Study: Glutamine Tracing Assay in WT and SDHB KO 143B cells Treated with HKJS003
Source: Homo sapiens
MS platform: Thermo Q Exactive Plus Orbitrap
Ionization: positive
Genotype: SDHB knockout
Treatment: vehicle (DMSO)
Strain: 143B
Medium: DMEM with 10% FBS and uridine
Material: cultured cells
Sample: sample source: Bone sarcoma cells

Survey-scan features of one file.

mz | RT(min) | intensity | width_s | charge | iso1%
278.064 | 10.24 | 1.7e5 | 13 | - | -
140.011 | 10.24 | 1.6e5 | 15 | - | -
617.948 | 10.24 | 9.4e4 | 6 | - | -
355.173 | 10.24 | 6.9e4 | 12 | - | -
744.083 | 10.24 | 6.9e4 | 12 | - | -
356.169 | 10.24 | 5.4e4 | 10 | - | -
440.962 | 10.24 | 5.2e4 | 15 | - | -
428.092 | 10.24 | 4.6e4 | 13 | - | -
565.030 | 10.24 | 4.0e4 | 6 | - | -
284.053 | 10.24 | 3.5e4 | 15 | - | -
320.975 | 10.24 | 3.4e4 | 9 | - | -
432.112 | 10.26 | 1.9e5 | 13 | - | -
433.109 | 10.26 | 1.3e5 | 13 | - | -
305.001 | 10.26 | 1.2e5 | 15 | - | -
74.095 | 10.26 | 1.2e5 | 39 | - | -
109.029 | 10.26 | 9.0e4 | 13 | - | -
267.107 | 10.26 | 8.5e4 | 35 | - | -
311.112 | 10.26 | 6.3e4 | 16 | - | -
449.077 | 10.26 | 4.8e4 | 13 | - | -
706.368 | 10.26 | 4.5e4 | 15 | - | -
892.289 | 10.26 | 3.8e4 | 9 | - | -
150.128 | 10.26 | 3.3e4 | 22 | - | -
393.206 | 10.26 | 3.3e4 | 20 | - | -
536.373 | 10.26 | 3.0e4 | 19 | - | -
327.080 | 10.29 | 1.4e5 | 12 | - | -
174.113 | 10.29 | 3.8e4 | 22 | - | -
259.190 | 10.29 | 3.1e4 | 22 | - | -
193.122 | 10.29 | 3.0e4 | 17 | - | -
149.096 | 10.29 | 2.9e4 | 17 | - | -
288.134 | 10.31 | 3.3e5 | 12 | - | -
175.144 | 10.31 | 2.3e5 | 15 | - | -
283.117 | 10.31 | 1.5e5 | 12 | - | -
310.115 | 10.31 | 1.2e5 | 12 | - | -
284.114 | 10.31 | 7.5e4 | 10 | - | -
112.051 | 10.31 | 4.4e4 | 33 | - | -
287.124 | 10.31 | 3.9e4 | 7 | - | -
483.015 | 10.31 | 3.8e4 | 10 | - | -
230.175 | 10.31 | 3.5e4 | 28 | - | -
234.185 | 10.31 | 3.1e4 | 42 | - | -
74.105 | 10.31 | 3.0e4 | 12 | - | -
289.131 | 10.34 | 2.7e5 | 10 | - | -
286.127 | 10.34 | 8.4e4 | 10 | - | -
618.073 | 10.34 | 7.6e4 | 19 | - | -
159.100 | 10.34 | 3.9e4 | 29 | - | -
155.107 | 10.34 | 3.0e4 | 12 | - | -
358.234 | 10.34 | 2.7e4 | 15 | - | -
277.103 | 10.36 | 9.2e4 | 13 | - | -
618.199 | 10.36 | 5.2e4 | 13 | - | -
116.053 | 10.36 | 3.8e4 | 103 | - | -
163.098 | 10.36 | 3.4e4 | 23 | - | -
70.049 | 10.36 | 3.3e4 | 25 | - | -
94.046 | 10.39 | 3.9e4 | 7 | - | -
131.156 | 10.39 | 3.4e4 | 35 | - | -
220.206 | 10.39 | 3.4e4 | 26 | - | -
335.931 | 10.39 | 3.3e4 | 23 | - | -
405.022 | 10.41 | 7.6e4 | 15 | - | -
706.083 | 10.41 | 5.5e4 | 16 | - | -
322.874 | 10.41 | 4.1e4 | 22 | - | -
149.060 | 10.41 | 3.5e4 | 13 | - | -
123.117 | 10.41 | 3.0e4 | 9 | - | -
420.332 | 10.41 | 3.0e4 | 15 | - | -
336.140 | 10.43 | 1.0e5 | 9 | 1 | 27
291.082 | 10.43 | 8.5e4 | 10 | - | -
746.098 | 10.43 | 6.1e4 | 10 | - | -
290.146 | 10.43 | 5.2e4 | 12 | - | -
134.045 | 10.43 | 4.2e4 | 10 | - | -
243.074 | 10.43 | 4.2e4 | 26 | - | -
139.988 | 10.43 | 4.0e4 | 38 | - | -
262.140 | 10.43 | 3.4e4 | 7 | - | -
132.166 | 10.43 | 3.0e4 | 16 | - | -
121.101 | 10.43 | 2.8e4 | 17 | - | -
330.073 | 10.46 | 1.4e5 | 39 | - | -
298.097 | 10.46 | 1.0e5 | 29 | - | -
300.892 | 10.46 | 9.0e4 | 26 | - | -
91.054 | 10.46 | 6.2e4 | 9 | - | -
106.053 | 10.46 | 5.5e4 | 225 | - | -
379.916 | 10.46 | 5.0e4 | 22 | - | -
313.064 | 10.46 | 4.4e4 | 9 | - | -
263.087 | 10.46 | 4.1e4 | 9 | - | -
184.133 | 10.46 | 3.3e4 | 31 | - | -
166.046 | 10.46 | 3.1e4 | 9 | - | -
163.054 | 10.46 | 2.7e4 | 13 | - | -
142.948 | 10.48 | 4.4e5 | 29 | - | -
158.922 | 10.48 | 5.1e4 | 39 | - | -
240.925 | 10.48 | 4.3e4 | 39 | - | -
278.881 | 10.48 | 4.2e4 | 25 | - | -
382.866 | 10.48 | 3.9e4 | 17 | - | -
180.904 | 10.48 | 3.8e4 | 20 | - | -
127.123 | 10.48 | 3.3e4 | 31 | - | -
237.185 | 10.48 | 3.1e4 | 36 | - | -
156.991 | 10.51 | 2.2e5 | 42 | - | -
262.907 | 10.51 | 1.7e5 | 23 | - | -
278.910 | 10.51 | 7.0e4 | 42 | - | -
74.103 | 10.51 | 5.3e4 | 7 | - | -
399.034 | 10.51 | 3.3e4 | 20 | - | -
220.925 | 10.53 | 1.2e5 | 28 | - | -
651.146 | 10.53 | 5.0e4 | 25 | - | -
650.148 | 10.53 | 5.0e4 | 15 | - | -
222.112 | 10.53 | 4.3e4 | 19 | - | -
645.132 | 10.53 | 3.3e4 | 12 | - | -
400.244 | 10.53 | 2.9e4 | 19 | - | -
303.921 | 10.53 | 2.7e4 | 12 | - | -
340.081 | 10.56 | 6.9e4 | 10 | - | -
380.858 | 10.56 | 6.1e4 | 36 | - | -
236.957 | 10.56 | 5.8e4 | 45 | - | -
201.973 | 10.56 | 5.8e4 | 33 | - | -
72.045 | 10.56 | 4.0e4 | 81 | - | -
198.943 | 10.56 | 3.7e4 | 16 | - | -
223.955 | 10.56 | 3.6e4 | 17 | - | -
172.146 | 10.56 | 3.2e4 | 45 | - | -
244.191 | 10.56 | 3.1e4 | 16 | - | -
150.058 | 10.56 | 3.0e4 | 15 | - | -
163.075 | 10.56 | 2.7e4 | 31 | - | -
484.277 | 10.58 | 1.3e5 | 17 | 1 | 24
164.930 | 10.58 | 1.3e5 | 29 | - | -
183.975 | 10.58 | 1.1e5 | 39 | - | -
158.986 | 10.58 | 9.6e4 | 31 | - | -
118.091 | 10.58 | 4.9e4 | 15 | - | -
130.164 | 10.58 | 4.7e4 | 28 | - | -
218.984 | 10.58 | 4.6e4 | 39 | - | -
91.055 | 10.58 | 4.5e4 | 16 | - | -
259.957 | 10.58 | 3.7e4 | 33 | - | -
152.082 | 10.58 | 3.6e4 | 42 | - | -
139.075 | 10.58 | 3.2e4 | 19 | - | -
188.129 | 10.58 | 3.2e4 | 35 | - | -
115.964 | 10.58 | 2.2e4 | 12 | - | -
394.017 | 10.60 | 3.9e4 | 25 | - | -
198.017 | 10.60 | 3.5e4 | 25 | - | -
205.004 | 10.60 | 3.4e4 | 33 | - | -
331.070 | 10.60 | 2.8e4 | 23 | - | -
183.102 | 10.60 | 2.4e4 | 17 | - | -
344.228 | 10.60 | 2.4e4 | 10 | - | -
335.090 | 10.63 | 9.9e4 | 42 | - | -
336.087 | 10.63 | 7.1e4 | 35 | - | -
97.065 | 10.63 | 3.8e4 | 31 | - | -
180.045 | 10.63 | 2.4e4 | 19 | - | -
238.038 | 10.65 | 1.3e5 | 10 | - | -
128.954 | 10.65 | 8.0e4 | 25 | - | -
175.090 | 10.65 | 3.2e4 | 10 | - | -
281.939 | 10.65 | 3.2e4 | 19 | - | -
216.160 | 10.65 | 2.9e4 | 29 | - | -
213.094 | 10.65 | 2.7e4 | 23 | - | -
131.165 | 10.65 | 2.7e4 | 13 | - | -
250.051 | 10.65 | 2.6e4 | 13 | - | -
313.322 | 10.65 | 2.6e4 | 12 | - | -
312.105 | 10.65 | 2.4e4 | 10 | - | -
188.176 | 10.68 | 1.2e5 | 48 | - | -
129.139 | 10.68 | 4.3e4 | 31 | - | -
155.107 | 10.68 | 2.6e4 | 12 | - | -
129.055 | 10.68 | 2.6e4 | 13 | - | -
146.165 | 10.73 | 1.6e5 | 32 | - | -
399.145 | 10.73 | 5.1e4 | 19 | - | -
149.096 | 10.73 | 3.3e4 | 13 | - | -
166.046 | 10.73 | 3.3e4 | 33 | - | -
196.133 | 10.73 | 3.2e4 | 28 | - | -
110.097 | 10.73 | 3.1e4 | 13 | - | -
111.075 | 10.73 | 3.1e4 | 19 | - | -
225.173 | 10.75 | 1.3e5 | 23 | - | -
283.117 | 10.75 | 5.0e4 | 12 | - | -
644.166 | 10.75 | 4.1e4 | 7 | - | -
309.166 | 10.75 | 3.2e4 | 12 | - | -
158.081 | 10.75 | 3.1e4 | 31 | - | -
277.103 | 10.77 | 2.0e5 | 12 | - | -
641.156 | 10.77 | 1.5e5 | 12 | 1 | 45
640.159 | 10.77 | 1.3e5 | 13 | - | -
205.155 | 10.77 | 1.3e5 | 13 | - | -
646.173 | 10.77 | 8.5e4 | 12 | - | -
259.092 | 10.77 | 7.3e4 | 15 | - | -
288.134 | 10.77 | 6.0e4 | 13 | - | -
679.111 | 10.77 | 5.9e4 | 16 | - | -
147.078 | 10.77 | 4.3e4 | 52 | - | -
570.458 | 10.77 | 3.5e4 | 16 | - | -
285.069 | 10.77 | 2.9e4 | 12 | - | -
166.098 | 10.77 | 2.2e4 | 13 | - | -
623.194 | 10.80 | 4.6e5 | 12 | - | -
622.185 | 10.80 | 2.3e5 | 12 | - | -
675.094 | 10.80 | 2.0e5 | 15 | - | -
616.171 | 10.80 | 1.7e5 | 12 | - | -
680.111 | 10.80 | 1.1e5 | 12 | - | -
670.077 | 10.80 | 8.8e4 | 13 | - | -
671.075 | 10.80 | 8.6e4 | 13 | - | -
669.079 | 10.80 | 7.2e4 | 13 | - | -
282.120 | 10.80 | 5.6e4 | 7 | - | -
645.175 | 10.80 | 5.6e4 | 10 | - | -
287.137 | 10.80 | 5.4e4 | 9 | - | -
309.592 | 10.80 | 4.6e4 | 9 | - | -
91.071 | 10.80 | 3.9e4 | 55 | - | -
89.108 | 10.80 | 3.8e4 | 49 | - | -
140.011 | 10.80 | 3.7e4 | 10 | - | -
167.093 | 10.80 | 3.4e4 | 17 | - | -
614.158 | 10.82 | 4.0e5 | 12 | 1 | 41
617.168 | 10.82 | 2.2e5 | 12 | - | -
676.092 | 10.82 | 1.8e5 | 13 | 1 | 59
674.096 | 10.82 | 1.4e5 | 15 | - | -
262.051 | 10.82 | 1.1e5 | 17 | - | -
681.108 | 10.82 | 9.8e4 | 13 | - | -
635.142 | 10.82 | 8.6e4 | 10 | 1 | 64
682.105 | 10.82 | 8.2e4 | 13 | - | -
145.170 | 10.82 | 3.8e4 | 103 | - | -
155.129 | 10.85 | 4.6e5 | 144 | 1 | 10
96.081 | 10.85 | 4.0e5 | 102 | - | -
206.152 | 10.85 | 2.9e5 | 17 | 2 | 23
263.087 | 10.85 | 2.4e5 | 15 | - | -
118.091 | 10.85 | 5.0e4 | 62 | - | -
269.101 | 10.85 | 4.0e4 | 13 | - | -
192.175 | 10.85 | 3.5e4 | 10 | - | -
673.086 | 10.85 | 3.4e4 | 7 | - | -
536.374 | 10.85 | 3.1e4 | 35 | - | -
245.077 | 10.87 | 1.2e5 | 13 | - | -
97.040 | 10.87 | 3.8e4 | 102 | - | -
254.082 | 10.89 | 7.8e4 | 12 | - | -
253.085 | 10.89 | 5.8e4 | 10 | - | -
250.069 | 10.89 | 5.6e4 | 10 | - | -
118.090 | 10.89 | 4.2e4 | 20 | - | -
89.073 | 10.89 | 3.5e4 | 32 | - | -
213.094 | 10.89 | 3.2e4 | 9 | - | -
137.082 | 10.89 | 3.1e4 | 45 | - | -
180.067 | 10.89 | 2.4e4 | 15 | - | -
547.972 | 10.92 | 2.7e5 | 15 | 1 | 25
259.021 | 10.92 | 1.2e5 | 25 | - | -
523.972 | 10.92 | 1.1e5 | 13 | - | -
271.054 | 10.92 | 9.8e4 | 13 | - | -
268.104 | 10.92 | 4.9e4 | 20 | - | -
277.032 | 10.92 | 4.0e4 | 22 | - | -
202.997 | 10.92 | 3.3e4 | 10 | - | -
188.129 | 10.92 | 3.2e4 | 26 | - | -
220.206 | 10.92 | 3.0e4 | 80 | - | -
258.096 | 10.92 | 2.9e4 | 9 | - | -
164.144 | 10.92 | 2.3e4 | 10 | - | -
530.034 | 10.94 | 2.5e5 | 17 | 1 | 15
506.945 | 10.94 | 1.6e5 | 10 | 1 | 28
166.015 | 10.94 | 6.1e4 | 15 | - | -
552.017 | 10.94 | 5.6e4 | 23 | - | -
604.923 | 10.94 | 4.9e4 | 10 | - | -
212.105 | 10.94 | 3.7e4 | 16 | - | -
279.102 | 10.94 | 3.5e4 | 12 | - | -
524.956 | 10.94 | 3.3e4 | 9 | - | -
322.090 | 10.94 | 3.0e4 | 7 | - | -
123.092 | 10.94 | 2.9e4 | 15 | - | -
506.959 | 10.97 | 2.6e5 | 15 | - | -
142.939 | 10.97 | 9.7e4 | 15 | - | -
190.108 | 10.97 | 7.9e4 | 123 | - | -
299.014 | 10.97 | 5.1e4 | 28 | - | -
130.164 | 10.97 | 4.5e4 | 28 | - | -
183.965 | 10.97 | 4.2e4 | 13 | - | -
310.009 | 10.97 | 4.0e4 | 9 | - | -
626.904 | 10.97 | 3.6e4 | 10 | - | -
88.079 | 10.97 | 3.0e4 | 13 | - | -
272.186 | 10.97 | 2.4e4 | 16 | - | -
164.921 | 10.99 | 4.1e4 | 25 | - | -
257.153 | 10.99 | 4.1e4 | 20 | - | -
168.138 | 10.99 | 3.8e4 | 25 | - | -
84.064 | 10.99 | 3.7e4 | 15 | - | -
154.098 | 10.99 | 3.3e4 | 84 | - | -
289.274 | 10.99 | 3.1e4 | 10 | - | -
74.061 | 11.02 | 4.3e5 | 87 | - | -
289.981 | 11.02 | 8.1e4 | 17 | - | -
301.070 | 11.02 | 6.6e4 | 17 | - | -
375.224 | 11.02 | 4.3e4 | 7 | - | -
198.113 | 11.02 | 3.6e4 | 7 | - | -
150.059 | 11.02 | 3.0e4 | 22 | - | -
429.279 | 11.02 | 2.6e4 | 44 | - | -
164.128 | 11.02 | 2.5e4 | 16 | - | -
528.942 | 11.04 | 9.7e4 | 17 | - | -
297.057 | 11.04 | 8.3e4 | 12 | - | -
293.994 | 11.04 | 6.7e4 | 15 | - | -
260.044 | 11.04 | 5.5e4 | 16 | - | -
251.201 | 11.04 | 3.7e4 | 123 | - | -
290.978 | 11.04 | 3.6e4 | 13 | - | -
255.232 | 11.04 | 2.9e4 | 9 | - | -
149.096 | 11.04 | 2.7e4 | 13 | - | -
331.007 | 11.06 | 9.4e4 | 13 | - | -
241.012 | 11.06 | 9.1e4 | 13 | - | -
236.998 | 11.06 | 6.9e4 | 15 | - | -
256.030 | 11.06 | 6.7e4 | 13 | - | -
294.992 | 11.06 | 3.9e4 | 16 | - | -
337.016 | 11.06 | 3.8e4 | 12 | - | -
105.070 | 11.06 | 3.7e4 | 26 | - | -
333.003 | 11.06 | 3.4e4 | 12 | - | -
335.021 | 11.09 | 9.8e4 | 13 | - | -
91.055 | 11.09 | 5.4e4 | 15 | - | -
197.154 | 11.09 | 3.0e4 | 23 | - | -
333.014 | 11.09 | 2.8e4 | 10 | - | -
180.045 | 11.09 | 2.8e4 | 15 | - | -
174.113 | 11.11 | 3.0e4 | 9 | - | -
341.003 | 11.14 | 1.3e5 | 17 | - | -
386.061 | 11.14 | 6.4e4 | 19 | - | -
444.032 | 11.14 | 4.3e4 | 36 | - | -
393.206 | 11.14 | 3.3e4 | 23 | - | -
313.321 | 11.14 | 3.1e4 | 33 | - | -
186.124 | 11.14 | 3.0e4 | 41 | - | -
241.216 | 11.14 | 2.8e4 | 22 | - | -
89.073 | 11.14 | 2.6e4 | 6 | - | -
322.993 | 11.16 | 1.3e5 | 17 | - | -
222.149 | 11.16 | 2.8e4 | 16 | - | -
165.071 | 11.16 | 2.6e4 | 13 | - | -
228.196 | 11.16 | 2.3e4 | 20 | - | -
127.123 | 11.16 | 2.3e4 | 10 | - | -
362.985 | 11.19 | 2.0e5 | 25 | - | -
384.967 | 11.19 | 1.4e5 | 26 | - | -
400.970 | 11.19 | 5.1e4 | 16 | - | -
440.963 | 11.19 | 4.2e4 | 20 | - | -
406.949 | 11.19 | 4.2e4 | 30 | - | -
192.175 | 11.19 | 3.3e4 | 73 | - | -
125.096 | 11.19 | 2.2e4 | 13 | - | -
606.085 | 11.21 | 3.5e4 | 6 | - | -
344.071 | 11.21 | 3.2e4 | 13 | - | -
131.156 | 11.21 | 3.0e4 | 17 | - | -
183.102 | 11.21 | 3.0e4 | 17 | - | -
400.941 | 11.21 | 2.9e4 | 13 | - | -
484.990 | 11.23 | 4.5e5 | 16 | 1 | 11
483.992 | 11.23 | 1.4e5 | 16 | - | -
196.133 | 11.23 | 2.3e4 | 9 | - | -
117.068 | 11.23 | 2.2e4 | 16 | - | -
506.972 | 11.26 | 7.9e4 | 13 | - | -
118.091 | 11.26 | 4.2e4 | 9 | - | -
132.056 | 11.26 | 3.7e4 | 16 | - | -
560.471 | 11.26 | 3.3e4 | 26 | - | -
128.082 | 11.26 | 3.3e4 | 48 | - | -
289.274 | 11.26 | 3.0e4 | 7 | - | -
210.113 | 11.28 | 3.2e4 | 65 | - | -
118.083 | 11.31 | 4.2e4 | 12 | - | -
227.201 | 11.31 | 4.1e4 | 78 | - | -
91.055 | 11.33 | 5.9e4 | 13 | - | -
222.112 | 11.33 | 4.4e4 | 61 | - | -
117.068 | 11.33 | 3.7e4 | 7 | - | -
107.071 | 11.33 | 3.6e4 | 32 | - | -
530.048 | 11.33 | 3.2e4 | 10 | - | -
169.097 | 11.33 | 3.2e4 | 6 | - | -
167.118 | 11.33 | 3.1e4 | 28 | - | -
422.952 | 11.33 | 3.0e4 | 19 | - | -
170.081 | 11.33 | 2.3e4 | 20 | - | -
137.059 | 11.35 | 5.1e4 | 22 | - | -
526.432 | 11.35 | 4.2e4 | 86 | - | -
132.166 | 11.35 | 2.6e4 | 13 | - | -
394.353 | 11.38 | 5.1e4 | 253 | - | -
344.185 | 11.38 | 3.6e4 | 9 | - | -
344.228 | 11.38 | 3.0e4 | 15 | - | -
158.081 | 11.38 | 2.8e4 | 28 | - | -
174.113 | 11.38 | 2.6e4 | 15 | - | -
177.087 | 11.40 | 1.5e5 | 17 | - | -
91.055 | 11.40 | 6.2e4 | 12 | - | -
101.060 | 11.40 | 3.7e4 | 54 | - | -
163.075 | 11.40 | 3.5e4 | 77 | - | -
142.098 | 11.40 | 2.7e4 | 17 | - | -
155.079 | 11.43 | 7.7e4 | 15 | - | -
177.061 | 11.43 | 4.7e4 | 19 | - | -
218.984 | 11.43 | 3.6e4 | 74 | - | -
610.184 | 11.43 | 3.5e4 | 62 | - | -
123.117 | 11.43 | 3.2e4 | 26 | - | -
180.067 | 11.43 | 3.0e4 | 15 | - | -
105.070 | 11.43 | 3.0e4 | 13 | - | -
84.064 | 11.43 | 2.6e4 | 25 | - | -
134.094 | 11.45 | 4.0e4 | 10 | - | -
87.045 | 11.45 | 3.2e4 | 41 | - | -
570.458 | 11.45 | 3.1e4 | 23 | - | -
272.186 | 11.45 | 3.0e4 | 55 | - | -
129.055 | 11.45 | 2.9e4 | 52 | - | -
333.300 | 11.45 | 2.8e4 | 26 | - | -
98.985 | 11.45 | 2.4e4 | 12 | - | -
239.201 | 11.45 | 2.3e4 | 12 | - | -
221.017 | 11.48 | 3.4e4 | 16 | - | -
183.138 | 11.48 | 2.6e4 | 19 | - | -
289.274 | 11.48 | 2.4e4 | 12 | - | -
74.061 | 11.50 | 3.7e5 | 22 | - | -
130.164 | 11.50 | 5.1e4 | 25 | - | -
208.133 | 11.50 | 4.1e4 | 62 | - | -
107.086 | 11.50 | 3.2e4 | 46 | - | -
344.071 | 11.50 | 3.1e4 | 16 | - | -
197.154 | 11.50 | 3.1e4 | 6 | - | -
100.040 | 11.50 | 2.7e4 | 16 | - | -
196.126 | 11.50 | 2.5e4 | 16 | - | -
431.006 | 11.52 | 4.0e4 | 30 | - | -
123.092 | 11.52 | 2.6e4 | 10 | - | -
313.176 | 11.52 | 2.6e4 | 7 | - | -
708.511 | 11.52 | 2.6e4 | 15 | - | -
376.042 | 11.55 | 5.7e4 | 62 | - | -
336.087 | 11.55 | 5.3e4 | 112 | - | -
132.056 | 11.55 | 3.0e4 | 44 | - | -
225.185 | 11.55 | 2.5e4 | 10 | - | -
206.154 | 11.55 | 2.5e4 | 13 | - | -
340.063 | 11.57 | 1.7e5 | 58 | - | -
345.080 | 11.57 | 1.3e5 | 65 | - | -
424.102 | 11.57 | 1.2e5 | 10 | - | -
346.077 | 11.57 | 1.0e5 | 64 | - | -
118.091 | 11.57 | 5.3e4 | 55 | - | -
118.083 | 11.57 | 3.5e4 | 16 | - | -
367.062 | 11.57 | 3.2e4 | 29 | - | -
446.084 | 11.57 | 2.9e4 | 9 | - | -
194.154 | 11.57 | 2.8e4 | 20 | - | -
127.123 | 11.57 | 2.7e4 | 12 | - | -
192.102 | 11.57 | 2.5e4 | 55 | - | -
415.999 | 11.57 | 2.3e4 | 10 | - | -
362.045 | 11.60 | 4.2e4 | 25 | - | -
368.059 | 11.60 | 4.0e4 | 9 | - | -
300.984 | 11.60 | 3.9e4 | 33 | - | -
341.060 | 11.60 | 3.2e4 | 57 | - | -
374.030 | 11.62 | 7.8e4 | 39 | - | -
196.133 | 11.62 | 3.2e4 | 12 | - | -
255.232 | 11.62 | 2.7e4 | 16 | - | -
